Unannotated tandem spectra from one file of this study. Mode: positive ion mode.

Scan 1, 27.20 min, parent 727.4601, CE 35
641.3194 (100)

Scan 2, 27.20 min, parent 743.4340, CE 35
271.9753 (9), 311.2809 (14), 311.3035 (79), 312.3056 (12), 337.3797 (9), 375.1984 (11), 375.2266 (14), 461.3394 (14), 461.3782 (55), 487.3146 (12), 487.3562 (51), 517.1983 (11), 517.2408 (13), 525.1096 (9), 543.4067 (15), 543.4613 (80), 559.6341 (10), 599.4687 (11), 603.5569 (10), 617.4502 (9), 657.2850 (75), 657.3556 (100), 658.3547 (9), 666.6669 (9), 714.1489 (10), 725.4994 (16), 725.5797 (16), 726.5661 (10)

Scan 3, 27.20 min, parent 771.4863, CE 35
515.3875 (100), 685.2911 (37), 685.3829 (36)

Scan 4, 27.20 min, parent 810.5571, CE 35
247.2116 (3), 291.2188 (8), 291.2396 (16), 335.2428 (5), 335.2683 (8), 353.2282 (3), 630.5821 (3), 630.6486 (5), 667.3486 (5), 667.4216 (7), 749.4576 (4), 749.5428 (5), 793.4144 (5), 793.5732 (100), 793.6454 (6), 794.4825 (12), 794.5761 (17)

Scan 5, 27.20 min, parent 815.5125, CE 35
814.5939 (1), 814.6685 (1), 815.4752 (100)

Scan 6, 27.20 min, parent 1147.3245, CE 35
324.9865 (10), 341.0176 (10), 342.9969 (4), 344.9767 (4), 355.0699 (66), 356.0703 (22), 357.0681 (4), 359.0283 (27), 360.0294 (7), 371.1011 (22), 372.1011 (8), 415.0366 (7), 429.0886 (100), 430.0892 (42), 431.0876 (14), 445.1200 (27), 446.1210 (11), 503.1073 (31), 504.1075 (14), 505.1066 (5), 519.1381 (5), 577.1253 (4), 810.5982 (6), 856.5728 (12), 1111.2867 (13), 1112.2897 (28), 1113.2839 (5), 1113.2900 (5)

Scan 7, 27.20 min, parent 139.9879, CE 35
98.8858 (19), 98.8903 (100)

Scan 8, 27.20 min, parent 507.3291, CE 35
155.0704 (17), 171.0658 (22), 183.1026 (6), 199.0865 (3), 199.0982 (10), 215.0938 (7), 227.1308 (7), 243.1104 (21), 243.1263 (46), 259.1044 (7), 259.1219 (15), 287.1342 (8), 287.1547 (17), 381.1702 (20), 382.1739 (6), 382.2051 (10), 421.1988 (23), 421.2350 (100), 422.2033 (6), 422.2403 (10), 435.2133 (7), 435.2514 (11), 436.2580 (4)

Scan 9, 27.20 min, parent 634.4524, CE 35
291.2192 (5), 291.2400 (10), 335.2427 (4), 335.2684 (8), 491.2588 (8), 491.3050 (12), 529.3959 (4), 573.4247 (4), 617.3899 (100), 618.4580 (17)

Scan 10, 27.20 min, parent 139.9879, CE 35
98.8589 (100)

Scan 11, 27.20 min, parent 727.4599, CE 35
727.4092 (100)

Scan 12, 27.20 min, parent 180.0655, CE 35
105.0342 (100), 106.0376 (5), 124.0515 (4), 135.0564 (12), 137.9240 (5), 137.9653 (15), 138.9631 (4), 139.9642 (4), 139.9890 (20), 140.0016 (3), 155.9760 (12), 162.0563 (19), 163.0436 (5)

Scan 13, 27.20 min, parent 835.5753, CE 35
355.0698 (1), 356.0704 (1), 357.0675 (1), 551.3038 (1), 635.3845 (1), 835.5749 (100)

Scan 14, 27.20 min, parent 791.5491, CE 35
507.2774 (1), 591.3581 (1), 592.3624 (1), 791.5488 (100)

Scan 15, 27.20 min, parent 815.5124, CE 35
815.4774 (100)

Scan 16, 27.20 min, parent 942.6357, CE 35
291.2318 (17), 309.1907 (4), 335.2580 (9), 353.2170 (5), 397.2433 (5), 441.2694 (4), 463.2518 (4), 485.2958 (4), 551.3041 (7), 639.2425 (5), 659.5197 (5), 683.4514 (4), 799.4684 (5), 855.5429 (5), 881.5826 (4), 925.6092 (100), 926.6122 (34)

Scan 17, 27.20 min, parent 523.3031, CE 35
306.8815 (52), 306.9038 (100), 454.8429 (11), 505.3330 (27)

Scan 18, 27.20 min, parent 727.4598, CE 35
641.3227 (100)

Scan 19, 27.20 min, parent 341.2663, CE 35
103.0389 (10), 133.0858 (13), 173.0784 (29), 219.1227 (5), 235.1176 (14), 236.1209 (12), 255.1590 (10), 261.0498 (51), 262.0532 (6), 272.9446 (16), 277.0447 (19), 300.8778 (11), 305.0268 (5), 307.1752 (8), 313.9424 (66), 317.9543 (27), 318.1376 (11), 318.7995 (18), 318.8883 (60), 318.9090 (11), 323.1697 (25), 323.2761 (20), 324.1734 (38), 324.9865 (100), 325.1855 (17), 325.9868 (25), 335.8629 (14), 341.2661 (66)

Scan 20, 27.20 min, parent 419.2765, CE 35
127.0379 (7), 141.0536 (11), 149.0250 (12), 155.0705 (77), 171.0659 (100), 199.0985 (33), 224.0337 (6), 282.8983 (6), 283.9841 (29), 292.1365 (22), 293.1614 (5), 294.1264 (52), 294.1478 (100), 333.1520 (57), 333.1777 (100), 334.1836 (25), 348.2005 (7), 350.8790 (8), 350.9053 (4), 362.2161 (5), 363.1550 (7), 363.1836 (22), 375.1816 (7), 375.2119 (10), 400.9954 (6)

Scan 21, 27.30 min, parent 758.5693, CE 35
266.9978 (7), 283.0310 (10), 283.2628 (24), 299.0615 (64), 300.0622 (9), 355.0693 (9), 359.0285 (20), 415.0362 (18), 429.0886 (21), 430.0892 (10), 478.3279 (16), 496.3388 (44), 502.3282 (27), 503.1069 (24), 504.1076 (16), 520.3397 (4), 575.4998 (14), 611.5392 (6), 612.5416 (12), 633.5220 (61), 634.5243 (100), 635.5359 (33), 698.4810 (23), 699.4844 (15), 741.5409 (3)

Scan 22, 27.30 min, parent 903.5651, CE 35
463.2516 (1), 551.3037 (1), 611.3244 (1), 639.3559 (2), 655.3511 (1), 683.3818 (1), 777.4234 (1), 817.4555 (8), 831.4719 (1), 903.5652 (100)

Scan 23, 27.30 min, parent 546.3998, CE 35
403.1861 (8), 529.3156 (100), 530.2424 (19)

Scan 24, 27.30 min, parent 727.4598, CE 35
641.2998 (100), 641.3065 (73), 659.7219 (53)

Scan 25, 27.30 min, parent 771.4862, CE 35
599.4552 (100), 685.3945 (42), 685.4058 (64)

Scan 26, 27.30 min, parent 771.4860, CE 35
515.3629 (72), 634.8185 (37), 645.1034 (23), 685.3479 (100), 702.8330 (42)

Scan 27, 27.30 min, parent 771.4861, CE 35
515.3913 (61), 685.3179 (100)

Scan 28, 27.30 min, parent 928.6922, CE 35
264.2690 (32), 271.2273 (52), 286.9903 (79), 315.2524 (23), 359.2784 (100), 550.9400 (5), 586.5919 (54), 599.5023 (47), 600.5050 (33), 604.6032 (63), 645.4818 (61), 646.4878 (18), 647.4969 (35), 649.5202 (5), 671.4905 (83), 672.4979 (47), 673.5060 (30), 678.2769 (5), 755.7953 (6), 860.5366 (94), 869.6375 (26), 881.7550 (6), 882.5919 (7), 883.5857 (20), 909.7141 (31), 910.7169 (28), 911.5891 (23), 912.6805 (5)

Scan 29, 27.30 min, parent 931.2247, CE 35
286.9903 (100), 485.2034 (11), 598.4870 (3), 626.5197 (4), 647.2553 (15), 647.4953 (4), 648.5006 (9), 650.5194 (4), 667.5267 (11), 674.5130 (9), 769.4717 (6), 771.4837 (5), 845.4473 (5), 863.3793 (7), 871.7522 (5), 913.5130 (5)

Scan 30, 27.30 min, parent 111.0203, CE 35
69.9927 (1), 78.9975 (1), 88.0042 (1), 97.0114 (1), 100.0157 (2), 109.0215 (3), 111.0225 (100)

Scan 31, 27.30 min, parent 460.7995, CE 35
311.2943 (3), 317.1858 (4), 334.1622 (9), 335.1461 (11), 337.1620 (9), 343.2088 (6), 374.1938 (3), 389.2149 (39), 389.7173 (17), 390.2195 (4), 392.7740 (4), 392.8823 (4), 401.2505 (57), 415.2531 (12), 416.2568 (3), 443.2509 (12), 443.3270 (100), 444.3298 (12), 452.2858 (14)

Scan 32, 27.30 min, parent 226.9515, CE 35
90.9748 (7), 95.0874 (8), 109.1034 (5), 147.0928 (6), 158.9681 (100), 165.0953 (8), 170.1008 (5), 184.9801 (5), 184.9908 (5)

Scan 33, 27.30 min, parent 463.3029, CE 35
127.0384 (11), 155.0705 (11), 156.0779 (5), 171.0659 (13), 171.1412 (13), 199.0866 (39), 199.0984 (100), 215.0808 (24), 215.0939 (58), 243.1105 (15), 243.1264 (35), 338.1501 (19), 338.1762 (33), 377.1755 (88), 378.1807 (10), 378.2128 (19), 391.1904 (10), 391.2236 (19), 392.2302 (8), 419.2047 (10), 419.2407 (13), 447.2723 (5)

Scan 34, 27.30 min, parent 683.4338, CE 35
243.1261 (9), 271.1590 (10), 287.1546 (11), 315.1862 (5), 331.1578 (7), 331.1828 (15), 341.0023 (9), 341.0286 (16), 355.0533 (13), 355.0812 (22), 359.0116 (24), 359.0401 (41), 391.2069 (6), 419.2040 (18), 419.2405 (29), 429.0671 (22), 429.1044 (100), 435.1982 (7), 435.2362 (12), 463.2279 (6), 463.2694 (11), 557.2622 (20), 557.3172 (30), 597.2897 (80), 597.3516 (72), 598.3564 (5), 611.3050 (8), 611.3688 (12)

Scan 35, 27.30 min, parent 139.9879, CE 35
98.9600 (100)

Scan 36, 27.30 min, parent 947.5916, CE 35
683.3818 (1), 861.4809 (4), 947.5906 (100)

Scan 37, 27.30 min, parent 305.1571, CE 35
164.9204 (14), 183.0777 (3), 196.0855 (16), 209.9784 (7), 212.2372 (3), 217.1063 (2), 227.9888 (3), 233.9894 (8), 236.9071 (14), 237.9734 (14), 249.9712 (9), 255.9838 (50), 259.9554 (26), 261.1312 (45), 261.2215 (24), 261.9710 (3), 277.9659 (26), 278.9998 (21), 281.9051 (58), 283.0304 (81), 284.1639 (27), 287.1098 (9), 287.1275 (26), 305.1571 (100)

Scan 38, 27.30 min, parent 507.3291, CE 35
155.0703 (17), 171.0658 (21), 183.1027 (6), 199.0982 (10), 215.0938 (7), 227.1308 (7), 243.1103 (21), 243.1262 (45), 259.1044 (7), 259.1217 (15), 287.1341 (8), 287.1546 (16), 382.1738 (5), 382.2051 (9), 421.1987 (60), 421.2350 (100), 422.2034 (6), 422.2404 (10), 435.2132 (7), 435.2511 (12), 463.2708 (4)

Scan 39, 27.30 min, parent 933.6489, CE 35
673.5146 (1), 733.4708 (1), 933.6482 (100)

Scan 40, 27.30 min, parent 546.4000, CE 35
529.2886 (100), 530.2711 (18)

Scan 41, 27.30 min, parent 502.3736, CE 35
485.2666 (100), 486.2387 (19)

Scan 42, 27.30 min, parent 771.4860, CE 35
771.4342 (100)

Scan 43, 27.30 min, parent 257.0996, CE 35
120.9897 (5), 194.0130 (36), 194.0245 (41), 197.1090 (10), 197.1206 (11), 215.8831 (22), 215.8957 (26), 215.9848 (41), 215.9981 (40), 233.8925 (90), 233.9074 (100), 233.9946 (43), 234.0094 (45), 234.8926 (10), 234.9077 (10), 234.9272 (3), 234.9399 (4), 239.1412 (30), 239.1568 (33), 240.0916 (18), 240.1054 (13), 240.1447 (4), 251.9019 (9), 251.9186 (8)

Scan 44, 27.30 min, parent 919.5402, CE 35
283.2632 (1), 311.2946 (9), 312.2981 (2), 637.4807 (2), 639.2430 (1), 677.4656 (1), 793.5335 (1), 833.4296 (1), 859.5397 (2), 861.5469 (1), 901.6496 (1), 902.6474 (1), 919.5335 (100)

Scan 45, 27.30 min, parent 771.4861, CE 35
685.3293 (100)

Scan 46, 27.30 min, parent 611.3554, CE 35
221.0892 (8), 239.0996 (5), 268.9857 (8), 281.0579 (6), 284.9972 (13), 285.0173 (27), 285.9973 (9), 286.0181 (18), 299.0485 (7), 299.0703 (12), 300.0710 (8), 311.3033 (3), 355.0532 (84), 355.0811 (33), 356.0535 (100), 357.0506 (41), 357.0796 (67), 372.1132 (6), 416.0512 (4), 485.3223 (3), 485.3655 (4), 490.0746 (3), 525.2180 (4), 525.2674 (8), 578.0944 (7), 578.1525 (10), 593.4854 (6)

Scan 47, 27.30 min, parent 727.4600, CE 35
641.2882 (100), 641.3233 (33), 642.3433 (40)

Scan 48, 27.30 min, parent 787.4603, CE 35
311.3031 (31), 615.5189 (15), 701.3081 (74), 701.3865 (100), 769.6049 (17)

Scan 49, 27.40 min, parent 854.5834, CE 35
291.2193 (9), 291.2400 (17), 335.2429 (4), 335.2685 (8), 571.4937 (5), 597.4519 (4), 597.5130 (10), 598.5172 (5), 599.5280 (7), 711.3721 (4), 711.4514 (6), 793.4791 (3), 793.5721 (5), 837.6027 (100), 838.5045 (13), 838.6062 (18)

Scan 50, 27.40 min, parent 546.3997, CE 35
403.1972 (7), 529.3332 (100), 530.2718 (17)

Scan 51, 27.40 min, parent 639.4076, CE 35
287.1752 (21), 375.1617 (8), 375.1942 (7), 513.1213 (8), 513.2733 (9), 553.2469 (100)
